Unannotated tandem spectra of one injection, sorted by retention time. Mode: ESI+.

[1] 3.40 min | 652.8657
m_z:644.368 | y:100 / m_z:177.108 | y:58 / m_z:644.869 | y:49 / m_z:641.905 | y:43 / m_z:89.057 | y:38 / m_z:133.082 | y:36 / m_z:134.088 | y:36 / m_z:461.238 | y:35 / m_z:633.864 | y:35 / m_z:349.179 | y:35 / m_z:429.732 | y:35 / m_z:650.404 | y:34 / m_z:393.212 | y:34 / m_z:286.100 | y:32 / m_z:87.036 | y:30 / m_z:642.363 | y:28 / m_z:199.092 | y:28 / m_z:243.118 | y:27 / m_z:537.256 | y:26 / m_z:133.103 | y:26 / m_z:569.307 | y:26 / m_z:632.009 | y:25 / m_z:419.227 | y:25 / m_z:602.880 | y:25 / m_z:117.089 | y:24 / m_z:245.129 | y:23 / m_z:650.352 | y:22 / m_z:194.049 | y:22 / m_z:481.271 | y:22 / m_z:639.348 | y:22 / m_z:451.717 | y:22 / m_z:479.241 | y:21 / m_z:533.334 | y:21 / m_z:128.078 | y:20 / m_z:544.907 | y:20 / m_z:561.282 | y:20

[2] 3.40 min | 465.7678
m_z:463.245 | y:100 / m_z:103.078 | y:23 / m_z:177.114 | y:22 / m_z:459.272 | y:19 / m_z:323.894 | y:18 / m_z:405.255 | y:16 / m_z:463.215 | y:16 / m_z:369.654 | y:15 / m_z:195.122 | y:14 / m_z:450.212 | y:14 / m_z:89.059 | y:13 / m_z:431.290 | y:13 / m_z:459.075 | y:11 / m_z:279.150 | y:11 / m_z:173.131 | y:10 / m_z:464.265 | y:10 / m_z:383.054 | y:9 / m_z:421.217 | y:9 / m_z:341.010 | y:9 / m_z:400.996 | y:9 / m_z:183.018 | y:9 / m_z:372.077 | y:9 / m_z:103.039 | y:9 / m_z:228.113 | y:9 / m_z:313.145 | y:8 / m_z:451.274 | y:8 / m_z:371.220 | y:8 / m_z:398.235 | y:8 / m_z:354.235 | y:8 / m_z:375.241 | y:6 / m_z:163.148 | y:5 / m_z:389.139 | y:4 / m_z:250.133 | y:3 / m_z:393.200 | y:3

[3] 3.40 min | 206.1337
m_z:206.135 | y:100 / m_z:188.126 | y:22 / m_z:171.095 | y:6 / m_z:102.056 | y:3

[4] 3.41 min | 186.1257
m_z:163.111 | y:100 / m_z:186.128 | y:68 / m_z:181.125 | y:31 / m_z:145.100 | y:26 / m_z:168.105 | y:23 / m_z:145.130 | y:20 / m_z:161.097 | y:19 / m_z:123.048 | y:18 / m_z:167.107 | y:17 / m_z:164.112 | y:17 / m_z:127.090 | y:14 / m_z:145.954 | y:13 / m_z:99.058 | y:12 / m_z:130.116 | y:11 / m_z:162.093 | y:10 / m_z:161.967 | y:6 / m_z:179.977 | y:6

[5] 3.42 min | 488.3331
m_z:488.339 | y:100 / m_z:471.314 | y:74 / m_z:472.316 | y:58 / m_z:472.792 | y:43 / m_z:193.044 | y:36 / m_z:177.109 | y:29 / m_z:148.078 | y:27 / m_z:475.206 | y:26 / m_z:205.141 | y:25 / m_z:481.805 | y:24 / m_z:283.177 | y:23 / m_z:405.246 | y:22 / m_z:354.206 | y:21 / m_z:470.258 | y:21 / m_z:158.089 | y:20 / m_z:231.064 | y:20 / m_z:480.799 | y:20 / m_z:461.250 | y:20 / m_z:486.339 | y:20 / m_z:299.187 | y:20 / m_z:440.721 | y:19 / m_z:210.109 | y:19 / m_z:117.054 | y:19 / m_z:240.108 | y:19 / m_z:147.099 | y:18 / m_z:281.127 | y:18 / m_z:234.071 | y:18 / m_z:406.737 | y:18 / m_z:323.171 | y:17 / m_z:331.221 | y:17 / m_z:419.222 | y:16 / m_z:373.015 | y:16 / m_z:486.239 | y:16 / m_z:428.227 | y:16 / m_z:395.053 | y:16 / m_z:133.082 | y:15

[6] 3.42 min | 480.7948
m_z:133.082 | y:100 / m_z:479.243 | y:84 / m_z:464.918 | y:44 / m_z:89.057 | y:41 / m_z:235.133 | y:39 / m_z:121.083 | y:37 / m_z:473.274 | y:36 / m_z:341.242 | y:34 / m_z:103.038 | y:32 / m_z:228.126 | y:32 / m_z:464.550 | y:31 / m_z:175.094 | y:31 / m_z:243.149 | y:31 / m_z:265.157 | y:31 / m_z:228.145 | y:30 / m_z:420.298 | y:30 / m_z:235.112 | y:29 / m_z:177.102 | y:28 / m_z:80.052 | y:27 / m_z:103.020 | y:27 / m_z:230.146 | y:25 / m_z:103.070 | y:24 / m_z:461.240 | y:23 / m_z:434.185 | y:22 / m_z:441.174 | y:22 / m_z:131.069 | y:22 / m_z:134.087 | y:21 / m_z:436.236 | y:21 / m_z:133.058 | y:20 / m_z:217.078 | y:20 / m_z:443.174 | y:20 / m_z:323.066 | y:19 / m_z:270.159 | y:19 / m_z:440.279 | y:19 / m_z:253.124 | y:18 / m_z:258.017 | y:17

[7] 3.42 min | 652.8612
m_z:133.087 | y:100 / m_z:641.875 | y:97 / m_z:645.371 | y:65 / m_z:650.412 | y:54 / m_z:644.859 | y:52 / m_z:199.098 | y:44 / m_z:602.276 | y:44 / m_z:250.082 | y:43 / m_z:263.157 | y:41 / m_z:558.323 | y:41 / m_z:375.202 | y:40 / m_z:642.413 | y:39 / m_z:175.090 | y:38 / m_z:297.966 | y:38 / m_z:504.291 | y:37 / m_z:205.106 | y:36 / m_z:382.219 | y:36 / m_z:619.283 | y:36 / m_z:526.292 | y:34 / m_z:562.619 | y:34 / m_z:646.060 | y:33 / m_z:407.010 | y:33 / m_z:652.869 | y:33 / m_z:481.261 | y:32 / m_z:642.888 | y:32 / m_z:402.688 | y:31 / m_z:283.167 | y:30 / m_z:313.203 | y:29 / m_z:89.055 | y:28 / m_z:394.206 | y:28 / m_z:643.383 | y:28 / m_z:486.960 | y:27 / m_z:287.147 | y:27 / m_z:344.133 | y:27 / m_z:548.977 | y:26 / m_z:397.027 | y:26

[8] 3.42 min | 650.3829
m_z:641.880 | y:100 / m_z:532.268 | y:80 / m_z:630.399 | y:72 / m_z:633.358 | y:58 / m_z:177.125 | y:57 / m_z:133.080 | y:56 / m_z:642.881 | y:55 / m_z:561.278 | y:52 / m_z:305.161 | y:49 / m_z:644.863 | y:47 / m_z:181.082 | y:44 / m_z:393.223 | y:44 / m_z:445.075 | y:44 / m_z:272.929 | y:42 / m_z:296.205 | y:41 / m_z:591.261 | y:39 / m_z:477.220 | y:39 / m_z:363.208 | y:36 / m_z:480.828 | y:36 / m_z:522.111 | y:36 / m_z:568.307 | y:36 / m_z:495.010 | y:35 / m_z:598.197 | y:35 / m_z:228.129 | y:35 / m_z:352.204 | y:35 / m_z:618.304 | y:33 / m_z:220.123 | y:32 / m_z:540.310 | y:32 / m_z:145.048 | y:32 / m_z:261.123 | y:32 / m_z:507.048 | y:30 / m_z:592.299 | y:29 / m_z:634.377 | y:28 / m_z:642.411 | y:27 / m_z:534.865 | y:24 / m_z:526.847 | y:22

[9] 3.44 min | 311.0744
m_z:156.074 | y:100 / m_z:156.010 | y:51 / m_z:241.123 | y:13 / m_z:245.106 | y:13 / m_z:156.123 | y:10 / m_z:173.060 | y:10 / m_z:255.136 | y:9 / m_z:157.018 | y:9 / m_z:218.025 | y:8 / m_z:249.154 | y:7 / m_z:129.088 | y:7 / m_z:245.153 | y:7 / m_z:108.053 | y:7 / m_z:253.289 | y:6 / m_z:85.099 | y:6 / m_z:248.162 | y:6 / m_z:250.145 | y:6 / m_z:228.966 | y:6 / m_z:270.135 | y:6 / m_z:236.029 | y:5 / m_z:183.986 | y:5 / m_z:286.141 | y:4 / m_z:157.072 | y:3

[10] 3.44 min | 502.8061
m_z:89.058 | y:100 / m_z:133.086 | y:88 / m_z:177.112 | y:76 / m_z:397.236 | y:46 / m_z:333.059 | y:33 / m_z:470.569 | y:32 / m_z:309.184 | y:26 / m_z:103.073 | y:25 / m_z:221.144 | y:24 / m_z:284.131 | y:23 / m_z:441.387 | y:23 / m_z:333.085 | y:21 / m_z:489.196 | y:21 / m_z:310.193 | y:21 / m_z:117.050 | y:20 / m_z:458.776 | y:20 / m_z:501.260 | y:20 / m_z:155.096 | y:20 / m_z:283.177 | y:19 / m_z:251.986 | y:18 / m_z:468.188 | y:18 / m_z:87.040 | y:17 / m_z:385.090 | y:17 / m_z:297.031 | y:17 / m_z:282.188 | y:16 / m_z:208.062 | y:16 / m_z:427.248 | y:16 / m_z:501.129 | y:16 / m_z:441.043 | y:15 / m_z:416.253 | y:15 / m_z:485.309 | y:15 / m_z:465.891 | y:15 / m_z:496.444 | y:15

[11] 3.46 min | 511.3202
m_z:133.086 | y:100 / m_z:502.808 | y:98 / m_z:503.314 | y:41 / m_z:494.301 | y:35 / m_z:327.201 | y:32 / m_z:177.116 | y:31 / m_z:505.285 | y:29 / m_z:509.270 | y:29 / m_z:175.092 | y:25 / m_z:287.175 | y:25 / m_z:232.133 | y:22 / m_z:461.254 | y:20 / m_z:458.786 | y:19 / m_z:406.149 | y:18 / m_z:89.057 | y:18 / m_z:503.821 | y:17 / m_z:90.064 | y:17 / m_z:265.171 | y:17 / m_z:493.916 | y:17 / m_z:188.097 | y:17 / m_z:210.117 | y:17 / m_z:417.751 | y:16 / m_z:353.214 | y:16 / m_z:149.093 | y:16 / m_z:323.254 | y:16 / m_z:199.091 | y:16 / m_z:505.808 | y:16 / m_z:221.122 | y:15 / m_z:349.174 | y:15 / m_z:117.085 | y:15 / m_z:305.161 | y:15 / m_z:424.249 | y:15 / m_z:508.257 | y:15 / m_z:274.176 | y:15 / m_z:366.198 | y:15 / m_z:134.086 | y:14

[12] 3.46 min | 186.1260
m_z:186.126 | y:100 / m_z:163.117 | y:97 / m_z:145.100 | y:31 / m_z:181.127 | y:25 / m_z:107.048 | y:23 / m_z:146.100 | y:21 / m_z:131.127 | y:20 / m_z:169.118 | y:19 / m_z:167.099 | y:16 / m_z:182.983 | y:16 / m_z:169.082 | y:14 / m_z:163.907 | y:11

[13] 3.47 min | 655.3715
m_z:655.381 | y:100 / m_z:333.056 | y:62 / m_z:311.076 | y:49 / m_z:349.032 | y:35 / m_z:652.452 | y:33 / m_z:287.149 | y:33 / m_z:334.060 | y:32 / m_z:450.949 | y:31 / m_z:345.163 | y:31 / m_z:245.107 | y:25 / m_z:347.192 | y:24 / m_z:652.377 | y:23 / m_z:577.293 | y:21 / m_z:504.334 | y:21 / m_z:375.207 | y:20 / m_z:536.341 | y:20 / m_z:652.120 | y:20 / m_z:349.204 | y:18 / m_z:283.179 | y:18 / m_z:221.169 | y:18 / m_z:571.960 | y:17 / m_z:157.107 | y:17 / m_z:177.110 | y:17 / m_z:403.163 | y:17 / m_z:407.014 | y:17 / m_z:243.066 | y:16 / m_z:635.921 | y:16 / m_z:349.166 | y:16 / m_z:351.197 | y:16 / m_z:593.836 | y:16 / m_z:265.165 | y:15 / m_z:357.125 | y:15 / m_z:275.103 | y:14 / m_z:653.851 | y:13 / m_z:435.116 | y:13 / m_z:318.178 | y:12

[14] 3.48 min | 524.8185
m_z:177.108 | y:100 / m_z:327.205 | y:79 / m_z:523.268 | y:70 / m_z:178.113 | y:62 / m_z:243.150 | y:61 / m_z:221.137 | y:60 / m_z:89.058 | y:58 / m_z:133.083 | y:53 / m_z:501.587 | y:51 / m_z:516.814 | y:51 / m_z:146.094 | y:45 / m_z:516.318 | y:45 / m_z:331.196 | y:44 / m_z:265.169 | y:43 / m_z:215.086 | y:42 / m_z:134.082 | y:42 / m_z:485.287 | y:41 / m_z:486.920 | y:41 / m_z:418.977 | y:38 / m_z:90.063 | y:36 / m_z:189.106 | y:36 / m_z:398.250 | y:35 / m_z:344.231 | y:32 / m_z:486.578 | y:31 / m_z:366.935 | y:30 / m_z:481.122 | y:30 / m_z:212.149 | y:29 / m_z:441.269 | y:29 / m_z:261.136 | y:29 / m_z:199.119 | y:28 / m_z:384.223 | y:28 / m_z:476.295 | y:28 / m_z:522.250 | y:27 / m_z:309.145 | y:26 / m_z:195.124 | y:24 / m_z:522.211 | y:22

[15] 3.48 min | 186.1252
m_z:163.114 | y:100 / m_z:186.127 | y:72 / m_z:167.106 | y:18 / m_z:89.041 | y:18 / m_z:127.091 | y:18 / m_z:168.098 | y:16 / m_z:181.120 | y:15 / m_z:145.098 | y:14 / m_z:161.965 | y:14 / m_z:140.071 | y:12 / m_z:121.064 | y:12 / m_z:169.081 | y:12 / m_z:168.119 | y:11 / m_z:151.109 | y:10 / m_z:127.971 | y:9 / m_z:164.087 | y:4

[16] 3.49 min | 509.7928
m_z:507.270 | y:100 / m_z:493.916 | y:45 / m_z:491.556 | y:38 / m_z:488.923 | y:37 / m_z:251.140 | y:34 / m_z:244.134 | y:33 / m_z:308.107 | y:31 / m_z:508.273 | y:29 / m_z:333.058 | y:27 / m_z:383.226 | y:27 / m_z:83.048 | y:27 / m_z:220.997 | y:26 / m_z:233.070 | y:25 / m_z:483.868 | y:25 / m_z:287.156 | y:21 / m_z:334.068 | y:21 / m_z:367.039 | y:21 / m_z:479.576 | y:20 / m_z:437.235 | y:19 / m_z:455.175 | y:18 / m_z:147.113 | y:18 / m_z:297.089 | y:18 / m_z:355.041 | y:18 / m_z:235.106 | y:17 / m_z:485.310 | y:17 / m_z:476.292 | y:17 / m_z:449.267 | y:16 / m_z:481.241 | y:16 / m_z:249.037 | y:15 / m_z:269.146 | y:14 / m_z:279.128 | y:14 / m_z:507.320 | y:14 / m_z:437.262 | y:12 / m_z:411.220 | y:11 / m_z:289.159 | y:11 / m_z:496.577 | y:10

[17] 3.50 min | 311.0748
m_z:156.074 | y:100 / m_z:156.008 | y:87 / m_z:108.043 | y:21 / m_z:218.019 | y:17 / m_z:245.113 | y:17 / m_z:173.056 | y:15 / m_z:92.045 | y:11 / m_z:109.099 | y:10 / m_z:174.057 | y:9 / m_z:157.080 | y:9 / m_z:253.288 | y:8 / m_z:126.058 | y:7 / m_z:236.028 | y:7 / m_z:293.142 | y:6 / m_z:219.012 | y:6 / m_z:121.064 | y:6 / m_z:93.051 | y:6 / m_z:266.210 | y:6 / m_z:117.091 | y:6 / m_z:190.079 | y:6 / m_z:294.135 | y:6 / m_z:228.112 | y:5 / m_z:157.014 | y:5 / m_z:295.214 | y:5 / m_z:308.905 | y:5 / m_z:246.100 | y:5

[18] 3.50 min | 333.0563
m_z:187.094 | y:100 / m_z:149.058 | y:99 / m_z:109.028 | y:98 / m_z:292.922 | y:96 / m_z:111.076 | y:81 / m_z:322.870 | y:68 / m_z:183.099 | y:64 / m_z:251.122 | y:62 / m_z:292.835 | y:59 / m_z:331.209 | y:57 / m_z:297.170 | y:56 / m_z:302.132 | y:52 / m_z:314.285 | y:43 / m_z:241.194 | y:35 / m_z:258.193 | y:34 / m_z:315.244 | y:33 / m_z:83.018 | y:21 / m_z:209.159 | y:20 / m_z:181.083 | y:16

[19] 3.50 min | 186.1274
m_z:163.113 | y:100 / m_z:168.106 | y:45 / m_z:127.093 | y:39 / m_z:163.141 | y:30 / m_z:145.106 | y:27 / m_z:99.087 | y:26 / m_z:126.970 | y:25 / m_z:99.060 | y:24 / m_z:163.939 | y:12 / m_z:181.944 | y:6 / m_z:103.049 | y:6

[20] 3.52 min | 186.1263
m_z:163.114 | y:100 / m_z:186.129 | y:56 / m_z:145.103 | y:33 / m_z:127.096 | y:20 / m_z:164.121 | y:13 / m_z:162.989 | y:12 / m_z:143.957 | y:12 / m_z:77.008 | y:12 / m_z:140.094 | y:11 / m_z:119.994 | y:10 / m_z:165.107 | y:8 / m_z:128.949 | y:8 / m_z:181.124 | y:8 / m_z:144.922 | y:6

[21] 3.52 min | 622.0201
m_z:393.964 | y:100 / m_z:540.008 | y:98 / m_z:331.946 | y:81 / m_z:455.984 | y:80 / m_z:475.984 | y:64 / m_z:310.164 | y:54 / m_z:246.932 | y:53 / m_z:619.309 | y:53 / m_z:170.103 | y:48 / m_z:376.173 | y:46 / m_z:325.123 | y:46 / m_z:217.990 | y:44 / m_z:351.941 | y:42 / m_z:479.010 | y:40 / m_z:269.966 | y:40 / m_z:254.924 | y:38 / m_z:287.139 | y:37 / m_z:229.920 | y:36 / m_z:190.977 | y:36 / m_z:421.210 | y:35 / m_z:613.849 | y:35 / m_z:288.942 | y:35 / m_z:457.984 | y:34 / m_z:467.098 | y:34 / m_z:413.974 | y:34 / m_z:333.941 | y:33 / m_z:576.265 | y:33 / m_z:603.355 | y:32 / m_z:309.958 | y:31 / m_z:520.000 | y:31 / m_z:289.941 | y:30 / m_z:343.090 | y:30 / m_z:415.969 | y:30 / m_z:435.967 | y:30 / m_z:545.229 | y:29 / m_z:620.453 | y:29

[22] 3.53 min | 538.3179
m_z:177.110 | y:100 / m_z:133.084 | y:39 / m_z:89.058 | y:25 / m_z:523.243 | y:21 / m_z:117.088 | y:19 / m_z:221.134 | y:18 / m_z:523.632 | y:18 / m_z:87.046 | y:18 / m_z:324.703 | y:16 / m_z:215.087 | y:16 / m_z:175.098 | y:14 / m_z:247.079 | y:14 / m_z:501.286 | y:14 / m_z:160.939 | y:13 / m_z:131.083 | y:12 / m_z:477.844 | y:12 / m_z:283.192 | y:11 / m_z:219.124 | y:11 / m_z:287.181 | y:11 / m_z:451.214 | y:11 / m_z:113.057 | y:11 / m_z:421.755 | y:11 / m_z:521.240 | y:10 / m_z:384.792 | y:10 / m_z:536.314 | y:10 / m_z:453.019 | y:9 / m_z:486.295 | y:9 / m_z:526.997 | y:9 / m_z:529.334 | y:9 / m_z:171.059 | y:9 / m_z:242.107 | y:8 / m_z:283.164 | y:8 / m_z:479.095 | y:8 / m_z:353.220 | y:8 / m_z:239.071 | y:8 / m_z:448.080 | y:8

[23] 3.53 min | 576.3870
m_z:576.393 | y:100 / m_z:563.273 | y:45 / m_z:568.849 | y:28 / m_z:574.370 | y:22 / m_z:193.048 | y:22 / m_z:228.122 | y:21 / m_z:560.367 | y:21 / m_z:559.374 | y:20 / m_z:567.843 | y:19 / m_z:569.863 | y:19 / m_z:145.093 | y:17 / m_z:569.343 | y:15 / m_z:265.164 | y:14 / m_z:327.107 | y:14 / m_z:87.042 | y:14 / m_z:164.922 | y:14 / m_z:373.119 | y:14 / m_z:133.083 | y:13 / m_z:538.359 | y:13 / m_z:275.184 | y:13 / m_z:282.031 | y:12 / m_z:422.188 | y:12 / m_z:557.265 | y:12 / m_z:233.068 | y:11 / m_z:486.540 | y:11 / m_z:559.882 | y:11 / m_z:559.310 | y:11 / m_z:187.110 | y:11 / m_z:270.040 | y:11 / m_z:333.240 | y:11 / m_z:125.093 | y:11 / m_z:307.094 | y:10 / m_z:415.190 | y:10 / m_z:134.085 | y:9 / m_z:534.345 | y:9 / m_z:570.361 | y:9

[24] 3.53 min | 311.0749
m_z:311.077 | y:100 / m_z:157.074 | y:27 / m_z:169.205 | y:23 / m_z:107.067 | y:22 / m_z:141.160 | y:18 / m_z:208.141 | y:17 / m_z:247.116 | y:17 / m_z:219.141 | y:17 / m_z:156.098 | y:17 / m_z:268.041 | y:16 / m_z:203.994 | y:16 / m_z:84.956 | y:15 / m_z:266.195 | y:15 / m_z:156.074 | y:15 / m_z:275.234 | y:15 / m_z:237.880 | y:13 / m_z:293.153 | y:12 / m_z:156.007 | y:5 / m_z:156.831 | y:3

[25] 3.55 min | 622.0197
m_z:622.026 | y:100 / m_z:620.419 | y:10 / m_z:539.999 | y:8 / m_z:555.378 | y:8 / m_z:598.787 | y:7 / m_z:289.944 | y:7 / m_z:269.078 | y:7 / m_z:228.115 | y:6 / m_z:475.998 | y:6 / m_z:227.929 | y:6 / m_z:285.127 | y:6 / m_z:286.925 | y:5 / m_z:289.998 | y:5 / m_z:193.046 | y:5 / m_z:227.048 | y:5 / m_z:493.995 | y:5 / m_z:245.932 | y:5 / m_z:270.914 | y:5 / m_z:481.296 | y:4 / m_z:212.910 | y:4 / m_z:421.099 | y:4 / m_z:478.007 | y:4 / m_z:581.024 | y:4 / m_z:351.956 | y:4 / m_z:265.160 | y:4 / m_z:264.919 | y:4 / m_z:290.155 | y:4 / m_z:188.006 | y:4 / m_z:349.952 | y:4 / m_z:248.913 | y:4 / m_z:518.455 | y:4 / m_z:246.919 | y:3 / m_z:540.977 | y:3 / m_z:343.148 | y:3 / m_z:371.216 | y:3 / m_z:429.035 | y:3

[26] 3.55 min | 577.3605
m_z:133.085 | y:100 / m_z:559.362 | y:48 / m_z:193.048 | y:42 / m_z:571.324 | y:41 / m_z:568.858 | y:39 / m_z:177.104 | y:32 / m_z:572.323 | y:32 / m_z:325.134 | y:32 / m_z:221.143 | y:32 / m_z:560.350 | y:30 / m_z:309.188 | y:29 / m_z:237.079 | y:27 / m_z:89.060 | y:26 / m_z:563.274 | y:25 / m_z:276.151 | y:25 / m_z:222.996 | y:20 / m_z:130.080 | y:17 / m_z:463.262 | y:17 / m_z:103.075 | y:16 / m_z:249.157 | y:16 / m_z:369.154 | y:15 / m_z:349.098 | y:15 / m_z:543.123 | y:15 / m_z:285.160 | y:15 / m_z:569.300 | y:15 / m_z:219.941 | y:14 / m_z:374.917 | y:14 / m_z:192.848 | y:14 / m_z:568.386 | y:14 / m_z:373.201 | y:13 / m_z:177.072 | y:13 / m_z:308.182 | y:13

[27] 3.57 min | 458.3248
m_z:441.298 | y:100 / m_z:458.329 | y:69 / m_z:442.309 | y:59 / m_z:321.225 | y:26 / m_z:277.188 | y:25 / m_z:205.146 | y:23 / m_z:117.087 | y:23 / m_z:438.331 | y:23 / m_z:406.230 | y:22 / m_z:415.904 | y:20 / m_z:147.110 | y:20 / m_z:413.192 | y:19 / m_z:334.171 | y:18 / m_z:441.265 | y:18 / m_z:358.799 | y:18 / m_z:133.084 | y:17 / m_z:263.186 | y:16 / m_z:448.267 | y:16 / m_z:357.171 | y:16 / m_z:421.154 | y:16 / m_z:219.077 | y:15 / m_z:421.283 | y:15 / m_z:425.066 | y:14 / m_z:145.037 | y:14 / m_z:354.897 | y:13 / m_z:416.671 | y:13 / m_z:209.890 | y:13 / m_z:405.262 | y:13 / m_z:365.245 | y:12 / m_z:171.061 | y:12 / m_z:456.097 | y:11 / m_z:307.216 | y:11 / m_z:444.295 | y:11 / m_z:428.460 | y:7 / m_z:282.202 | y:5

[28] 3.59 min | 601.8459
m_z:89.058 | y:100 / m_z:177.110 | y:86 / m_z:133.085 | y:75 / m_z:599.384 | y:68 / m_z:221.140 | y:68 / m_z:599.238 | y:54 / m_z:590.869 | y:46 / m_z:221.112 | y:46 / m_z:99.043 | y:37 / m_z:327.204 | y:36 / m_z:131.071 | y:34 / m_z:593.880 | y:33 / m_z:582.051 | y:33 / m_z:391.184 | y:31 / m_z:337.210 | y:31 / m_z:483.273 | y:31 / m_z:600.165 | y:31 / m_z:319.151 | y:30 / m_z:233.064 | y:30 / m_z:543.273 | y:28 / m_z:234.073 | y:26 / m_z:399.172 | y:26 / m_z:450.310 | y:26 / m_z:307.175 | y:25 / m_z:593.337 | y:25 / m_z:434.239 | y:25 / m_z:528.300 | y:23 / m_z:539.022 | y:23 / m_z:598.412 | y:23 / m_z:113.056 | y:22 / m_z:215.138 | y:22 / m_z:598.885 | y:22 / m_z:591.859 | y:21 / m_z:483.194 | y:21 / m_z:351.187 | y:20 / m_z:441.276 | y:20

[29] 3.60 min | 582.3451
m_z:221.144 | y:100 / m_z:177.117 | y:79 / m_z:175.095 | y:71 / m_z:133.081 | y:65 / m_z:232.115 | y:44 / m_z:265.164 | y:43 / m_z:538.898 | y:40 / m_z:560.643 | y:40 / m_z:113.058 | y:40 / m_z:567.298 | y:38 / m_z:349.224 | y:38 / m_z:438.121 | y:38 / m_z:563.265 | y:37 / m_z:397.866 | y:35 / m_z:527.258 | y:35 / m_z:327.201 | y:35 / m_z:429.073 | y:34 / m_z:436.111 | y:34 / m_z:537.294 | y:33 / m_z:580.619 | y:32 / m_z:439.171 | y:32 / m_z:134.084 | y:31 / m_z:416.245 | y:30 / m_z:461.029 | y:29 / m_z:575.857 | y:27 / m_z:528.846 | y:26 / m_z:293.125 | y:26 / m_z:213.069 | y:25 / m_z:437.142 | y:25 / m_z:541.242 | y:25 / m_z:217.158 | y:24 / m_z:449.226 | y:24 / m_z:489.958 | y:23 / m_z:564.273 | y:22 / m_z:347.170 | y:22 / m_z:321.113 | y:20

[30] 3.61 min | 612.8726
m_z:133.083 | y:100 / m_z:89.058 | y:80 / m_z:177.109 | y:66 / m_z:611.319 | y:39 / m_z:592.365 | y:19 / m_z:178.132 | y:19 / m_z:610.318 | y:19 / m_z:342.185 | y:19 / m_z:219.123 | y:18 / m_z:514.771 | y:18 / m_z:254.150 | y:17 / m_z:593.841 | y:16 / m_z:290.970 | y:16 / m_z:146.106 | y:16 / m_z:221.135 | y:16 / m_z:485.302 | y:15 / m_z:223.155 | y:15 / m_z:179.122 | y:15 / m_z:243.150 | y:15 / m_z:134.085 | y:14 / m_z:237.130 | y:14 / m_z:611.361 | y:14 / m_z:163.058 | y:14 / m_z:288.145 | y:14 / m_z:419.228 | y:14 / m_z:343.006 | y:13 / m_z:441.278 | y:13 / m_z:604.971 | y:13 / m_z:287.136 | y:13 / m_z:304.056 | y:13 / m_z:308.183 | y:13 / m_z:411.714 | y:12 / m_z:319.142 | y:12 / m_z:610.205 | y:12 / m_z:393.218 | y:12 / m_z:448.188 | y:12

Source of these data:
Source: Homo sapiens
MS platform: maXis
Preparation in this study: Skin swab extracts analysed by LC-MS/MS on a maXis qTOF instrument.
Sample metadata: material: skin swab extract
Title: skin swabs
